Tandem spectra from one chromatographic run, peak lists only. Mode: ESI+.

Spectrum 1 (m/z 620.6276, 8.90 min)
266.284 ... 25 / 284.298 ... 4 / 354.368 ... 9 / 525.222 ... 1 / 578.664 ... 2 / 602.620 ... 35 / 618.676 ... 1 / 620.633 ... 100

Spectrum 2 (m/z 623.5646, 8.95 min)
268.295 ... 5 / 340.361 ... 18 / 605.530 ... 24 / 608.544 ... 32 / 608.565 ... 100

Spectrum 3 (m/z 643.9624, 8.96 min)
341.304 ... 33 / 342.307 ... 36 / 606.620 ... 3 / 607.564 ... 5 / 608.563 ... 100 / 609.594 ... 11 / 610.183 ... 8 / 610.374 ... 4 / 610.558 ... 4 / 626.576 ... 5

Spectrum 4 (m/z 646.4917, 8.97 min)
341.306 ... 2 / 342.309 ... 5 / 343.310 ... 7 / 344.313 ... 7 / 345.313 ... 2 / 609.568 ... 13 / 610.575 ... 11 / 611.575 ... 100

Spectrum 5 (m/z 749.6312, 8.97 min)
59.062 ... 16 / 184.073 ... 2 / 264.264 ... 4 / 607.556 ... 2 / 608.566 ... 3 / 614.617 ... 2 / 632.630 ... 12 / 634.572 ... 3 / 650.642 ... 5 / 749.635 ... 100

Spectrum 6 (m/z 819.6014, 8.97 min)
116.967 ... 5 / 184.073 ... 14 / 185.076 ... 3 / 195.036 ... 100 / 634.582 ... 3 / 761.589 ... 4

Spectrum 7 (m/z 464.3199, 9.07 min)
84.085 ... 4 / 292.301 ... 100 / 310.312 ... 60 / 321.205 ... 4 / 343.019 ... 9 / 390.273 ... 7 / 431.093 ... 5 / 434.807 ... 10 / 446.300 ... 56 / 447.117 ... 11

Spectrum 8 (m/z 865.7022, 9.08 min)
547.469 ... 5 / 548.470 ... 11 / 550.489 ... 6 / 574.489 ... 6 / 575.500 ... 12 / 576.504 ... 24 / 806.634 ... 9 / 830.727 ... 19 / 848.739 ... 10 / 865.708 ... 100

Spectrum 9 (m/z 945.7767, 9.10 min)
184.073 ... 13 / 762.642 ... 11 / 846.693 ... 44 / 858.691 ... 100 / 872.704 ... 11 / 885.606 ... 7 / 886.627 ... 10 / 887.720 ... 18 / 894.693 ... 7 / 942.688 ... 5

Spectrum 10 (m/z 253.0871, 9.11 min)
59.063 ... 42 / 88.937 ... 3 / 114.954 ... 4 / 116.968 ... 69 / 134.980 ... 5 / 152.989 ... 2 / 193.002 ... 2 / 195.036 ... 100 / 253.089 ... 7

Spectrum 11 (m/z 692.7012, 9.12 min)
59.063 ... 18 / 184.073 ... 4 / 577.521 ... 94 / 634.633 ... 4 / 675.515 ... 2 / 692.698 ... 100

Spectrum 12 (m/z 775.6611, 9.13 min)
59.062 ... 18 / 184.074 ... 100 / 185.074 ... 22 / 339.298 ... 26 / 340.294 ... 11 / 505.344 ... 15 / 590.473 ... 11 / 591.474 ... 18 / 634.592 ... 66 / 660.601 ... 29

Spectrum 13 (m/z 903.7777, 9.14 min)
184.073 ... 12 / 585.488 ... 2 / 718.672 ... 9 / 844.681 ... 6 / 845.676 ... 100 / 868.739 ... 17

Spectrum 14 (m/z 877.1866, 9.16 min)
184.074 ... 84 / 185.077 ... 29 / 186.077 ... 23 / 691.653 ... 42 / 822.610 ... 13 / 858.691 ... 88 / 859.693 ... 95 / 872.706 ... 100 / 873.709 ... 100 / 877.190 ... 43

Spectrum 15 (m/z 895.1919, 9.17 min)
146.982 ... 11 / 184.074 ... 5 / 689.642 ... 26 / 690.641 ... 7 / 711.625 ... 74 / 712.628 ... 31 / 835.617 ... 100 / 836.618 ... 55 / 873.711 ... 7 / 895.193 ... 34

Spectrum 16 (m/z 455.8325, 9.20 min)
86.097 ... 2 / 163.015 ... 2 / 321.210 ... 100 / 322.212 ... 2 / 339.220 ... 7 / 407.319 ... 17 / 455.832 ... 34

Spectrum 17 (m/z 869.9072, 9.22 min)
184.073 ... 49 / 807.586 ... 7 / 810.606 ... 11 / 835.612 ... 7 / 844.670 ... 87 / 845.682 ... 20 / 851.754 ... 10 / 865.714 ... 8 / 866.657 ... 100 / 867.662 ... 24

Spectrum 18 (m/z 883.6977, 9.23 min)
184.074 ... 12 / 689.643 ... 3 / 711.623 ... 8 / 835.617 ... 13 / 872.708 ... 100 / 873.713 ... 4 / 883.699 ... 17

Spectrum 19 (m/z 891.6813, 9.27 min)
573.486 ... 14 / 574.489 ... 28 / 575.502 ... 10 / 576.503 ... 19 / 600.505 ... 7 / 601.517 ... 11 / 602.519 ... 24 / 856.744 ... 89 / 874.753 ... 11 / 891.685 ... 100

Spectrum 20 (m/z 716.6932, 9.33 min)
59.063 ... 31 / 339.293 ... 2 / 356.983 ... 1 / 360.354 ... 3 / 361.354 ... 4 / 378.277 ... 2 / 575.493 ... 1 / 575.541 ... 1 / 641.628 ... 10 / 716.687 ... 100

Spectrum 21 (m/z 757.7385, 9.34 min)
83.088 ... 2 / 100.113 ... 27 / 338.241 ... 7 / 577.580 ... 2 / 675.587 ... 20 / 697.589 ... 13 / 739.617 ... 5 / 739.650 ... 3 / 755.198 ... 3 / 757.740 ... 100

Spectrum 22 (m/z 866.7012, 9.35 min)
547.471 ... 7 / 549.486 ... 75 / 551.502 ... 16 / 575.501 ... 100 / 577.518 ... 100 / 593.509 ... 14 / 683.595 ... 10 / 807.585 ... 16 / 831.737 ... 46 / 849.747 ... 36

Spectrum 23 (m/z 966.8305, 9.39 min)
195.036 ... 7 / 239.238 ... 2 / 264.268 ... 9 / 401.290 ... 4 / 530.532 ... 6 / 548.538 ... 19 / 566.547 ... 2 / 575.499 ... 2 / 948.816 ... 100 / 966.824 ... 52

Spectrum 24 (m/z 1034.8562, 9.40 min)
572.538 ... 2 / 574.549 ... 2 / 590.549 ... 3 / 592.551 ... 1 / 835.609 ... 2 / 894.684 ... 14 / 974.615 ... 1 / 974.669 ... 1 / 1016.841 ... 37 / 1034.841 ... 100

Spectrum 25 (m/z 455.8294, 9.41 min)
86.098 ... 2 / 163.015 ... 3 / 321.209 ... 100 / 339.227 ... 6 / 407.319 ... 16 / 426.327 ... 3 / 455.833 ... 31

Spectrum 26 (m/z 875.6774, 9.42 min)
184.074 ... 58 / 185.077 ... 22 / 186.078 ... 13 / 575.499 ... 3 / 689.637 ... 11 / 690.645 ... 100 / 872.908 ... 5

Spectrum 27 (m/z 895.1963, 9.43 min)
576.508 ... 21 / 577.507 ... 24 / 689.640 ... 23 / 690.644 ... 13 / 711.622 ... 76 / 712.628 ... 34 / 835.617 ... 100 / 836.618 ... 55 / 859.765 ... 25 / 895.191 ... 46

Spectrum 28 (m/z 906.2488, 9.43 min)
341.013 ... 4 / 355.073 ... 14 / 429.088 ... 19 / 604.535 ... 4 / 712.622 ... 6 / 870.754 ... 11 / 872.716 ... 4 / 894.682 ... 7 / 895.682 ... 6 / 906.253 ... 100

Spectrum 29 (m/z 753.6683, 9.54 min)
59.064 ... 11 / 164.010 ... 3 / 361.281 ... 4 / 390.301 ... 5 / 655.574 ... 3 / 694.501 ... 6 / 710.494 ... 9 / 710.517 ... 8 / 710.550 ... 9 / 753.662 ... 100

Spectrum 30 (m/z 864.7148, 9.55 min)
519.443 ... 3 / 549.487 ... 10 / 551.503 ... 9 / 565.483 ... 41 / 577.518 ... 41 / 591.498 ... 100 / 593.514 ... 10 / 597.487 ... 5 / 619.529 ... 3 / 847.737 ... 16

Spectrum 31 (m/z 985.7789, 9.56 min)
59.063 ... 4 / 195.038 ... 4 / 504.342 ... 2 / 590.462 ... 2 / 617.278 ... 2 / 886.728 ... 14 / 921.739 ... 3 / 925.637 ... 5 / 968.846 ... 2 / 985.782 ... 100

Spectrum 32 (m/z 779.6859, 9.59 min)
59.063 ... 14 / 473.331 ... 2 / 474.325 ... 4 / 493.420 ... 6 / 519.436 ... 4 / 521.456 ... 3 / 547.467 ... 2 / 744.621 ... 16 / 762.633 ... 3 / 779.682 ... 100

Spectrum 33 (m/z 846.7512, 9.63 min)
100.113 ... 13 / 184.074 ... 50 / 185.077 ... 5 / 575.496 ... 3 / 661.612 ... 100 / 788.614 ... 8 / 811.688 ... 3 / 829.706 ... 3

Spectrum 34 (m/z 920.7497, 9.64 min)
465.358 ... 7 / 491.372 ... 6 / 493.387 ... 7 / 573.487 ... 5 / 575.503 ... 13 / 601.516 ... 6 / 603.534 ... 24 / 775.668 ... 7 / 885.783 ... 8 / 920.752 ... 100

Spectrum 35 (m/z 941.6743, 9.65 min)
116.967 ... 6 / 195.036 ... 100 / 604.525 ... 2 / 621.543 ... 2 / 747.608 ... 5 / 906.757 ... 3 / 906.815 ... 3 / 941.673 ... 84

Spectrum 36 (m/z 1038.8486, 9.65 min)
401.289 ... 13 / 594.579 ... 18 / 602.583 ... 9 / 612.592 ... 37 / 620.595 ... 27 / 638.607 ... 10 / 844.677 ... 21 / 1003.867 ... 16 / 1020.876 ... 100 / 1021.876 ... 10

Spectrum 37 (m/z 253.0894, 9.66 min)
59.063 ... 40 / 88.938 ... 2 / 114.952 ... 2 / 116.968 ... 72 / 134.978 ... 7 / 152.989 ... 3 / 195.036 ... 100 / 253.089 ... 10

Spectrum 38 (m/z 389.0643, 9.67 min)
116.968 ... 28 / 134.978 ... 4 / 195.036 ... 100 / 371.054 ... 19 / 389.064 ... 6

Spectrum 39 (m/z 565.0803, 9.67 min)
116.969 ... 4 / 195.036 ... 26 / 268.951 ... 3 / 310.998 ... 4 / 329.007 ... 13 / 353.046 ... 4 / 371.054 ... 100 / 565.082 ... 9

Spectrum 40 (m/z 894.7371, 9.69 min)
465.355 ... 15 / 549.486 ... 23 / 575.502 ... 19 / 577.517 ... 100 / 603.533 ... 50 / 605.547 ... 18 / 711.624 ... 32 / 835.617 ... 55 / 859.773 ... 28 / 877.778 ... 21

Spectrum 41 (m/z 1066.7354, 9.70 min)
184.073 ... 6 / 872.707 ... 100 / 1048.898 ... 12 / 1066.735 ... 26

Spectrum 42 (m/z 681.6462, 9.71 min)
395.349 ... 13 / 396.356 ... 15 / 398.367 ... 13 / 496.273 ... 19 / 552.334 ... 42 / 607.389 ... 12 / 608.393 ... 15 / 663.636 ... 100 / 664.454 ... 89 / 664.651 ... 16

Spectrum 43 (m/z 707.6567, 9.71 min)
184.073 ... 21 / 185.078 ... 7 / 264.265 ... 4 / 339.289 ... 50 / 425.395 ... 74 / 592.526 ... 5 / 677.854 ... 4 / 689.641 ... 100 / 689.680 ... 10 / 707.647 ... 98

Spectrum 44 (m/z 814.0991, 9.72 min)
166.060 ... 3 / 184.073 ... 100 / 264.266 ... 5 / 547.477 ... 4 / 549.488 ... 3 / 633.638 ... 11 / 795.658 ... 4 / 795.685 ... 19 / 796.709 ... 4 / 811.064 ... 3

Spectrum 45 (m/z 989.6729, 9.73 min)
59.062 ... 3 / 217.018 ... 3 / 795.643 ... 100 / 908.518 ... 4 / 989.664 ... 30

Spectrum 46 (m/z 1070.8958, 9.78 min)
195.036 ... 7 / 602.587 ... 4 / 604.598 ... 3 / 620.599 ... 3 / 876.714 ... 6 / 1035.915 ... 3 / 1046.891 ... 4 / 1052.879 ... 14 / 1053.902 ... 9 / 1070.891 ... 100

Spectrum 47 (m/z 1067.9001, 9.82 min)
427.304 ... 9 / 428.308 ... 6 / 604.592 ... 6 / 622.605 ... 6 / 623.610 ... 6 / 640.620 ... 9 / 641.625 ... 15 / 872.706 ... 11 / 873.708 ... 100 / 1049.904 ... 79

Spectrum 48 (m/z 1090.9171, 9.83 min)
264.268 ... 3 / 427.303 ... 2 / 628.600 ... 15 / 630.615 ... 3 / 646.610 ... 14 / 1072.907 ... 100 / 1090.912 ... 52

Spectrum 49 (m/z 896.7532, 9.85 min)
465.355 ... 5 / 467.372 ... 13 / 493.387 ... 5 / 549.484 ... 10 / 551.498 ... 5 / 577.515 ... 10 / 598.488 ... 6 / 599.491 ... 8 / 879.734 ... 8 / 896.750 ... 100

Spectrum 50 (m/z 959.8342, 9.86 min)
59.063 ... 3 / 184.072 ... 6 / 547.470 ... 4 / 797.658 ... 3 / 872.704 ... 16 / 899.658 ... 34 / 900.669 ... 4 / 900.725 ... 6 / 901.738 ... 83 / 959.825 ... 100

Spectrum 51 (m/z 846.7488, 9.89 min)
184.074 ... 48 / 547.470 ... 19 / 548.472 ... 37 / 549.477 ... 41 / 573.484 ... 28 / 574.489 ... 84 / 575.492 ... 100 / 577.511 ... 17 / 661.608 ... 80 / 829.717 ... 34

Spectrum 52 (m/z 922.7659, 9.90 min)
465.358 ... 7 / 467.371 ... 7 / 491.373 ... 4 / 493.389 ... 13 / 509.383 ... 6 / 575.502 ... 13 / 577.516 ... 13 / 603.533 ... 6 / 777.678 ... 5 / 922.763 ... 100

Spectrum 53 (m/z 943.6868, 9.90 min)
116.969 ... 6 / 143.119 ... 6 / 195.036 ... 100 / 547.463 ... 8 / 577.508 ... 7 / 844.663 ... 4 / 883.695 ... 16 / 885.711 ... 5 / 926.627 ... 7 / 943.683 ... 70

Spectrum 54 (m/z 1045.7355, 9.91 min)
116.967 ... 4 / 195.036 ... 100 / 850.695 ... 4 / 851.700 ... 6 / 1005.900 ... 8 / 1045.742 ... 86

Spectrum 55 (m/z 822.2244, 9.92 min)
521.443 ... 15 / 522.455 ... 16 / 523.460 ... 16 / 547.469 ... 13 / 548.474 ... 55 / 549.478 ... 100 / 550.480 ... 85 / 575.493 ... 15 / 576.498 ... 20 / 577.508 ... 12

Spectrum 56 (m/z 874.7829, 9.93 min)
100.113 ... 8 / 184.074 ... 83 / 185.077 ... 17 / 186.077 ... 6 / 689.642 ... 100 / 871.898 ... 5

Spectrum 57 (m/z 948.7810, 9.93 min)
491.371 ... 7 / 493.388 ... 17 / 503.409 ... 7 / 507.368 ... 5 / 509.382 ... 4 / 601.516 ... 13 / 603.530 ... 16 / 763.659 ... 3 / 803.694 ... 7 / 948.781 ... 100

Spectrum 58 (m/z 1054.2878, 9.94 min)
221.086 ... 5 / 281.053 ... 8 / 355.071 ... 15 / 429.089 ... 9 / 503.108 ... 7 / 604.610 ... 6 / 617.612 ... 8 / 1030.899 ... 15 / 1035.897 ... 35 / 1054.296 ... 100

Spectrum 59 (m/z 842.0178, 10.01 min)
184.074 ... 47 / 521.454 ... 35 / 533.450 ... 21 / 535.465 ... 100 / 547.468 ... 67 / 561.487 ... 35 / 563.508 ... 34 / 573.494 ... 17 / 575.497 ... 41 / 842.016 ... 14

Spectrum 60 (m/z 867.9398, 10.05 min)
519.445 ... 10 / 533.454 ... 34 / 535.469 ... 59 / 547.468 ... 67 / 551.496 ... 11 / 561.482 ... 100 / 573.483 ... 35 / 573.501 ... 12 / 575.498 ... 35 / 601.503 ... 14

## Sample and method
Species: Mus musculus
Study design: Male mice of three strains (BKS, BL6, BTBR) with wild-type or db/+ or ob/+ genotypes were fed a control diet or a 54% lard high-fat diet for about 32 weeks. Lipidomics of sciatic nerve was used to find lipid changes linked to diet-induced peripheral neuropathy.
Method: QTOF positive mode
Treatment: control diet
Time: 36 weeks of age
Strain: BTBR
Material: sciatic nerve
Genotype: wild type
Dataset: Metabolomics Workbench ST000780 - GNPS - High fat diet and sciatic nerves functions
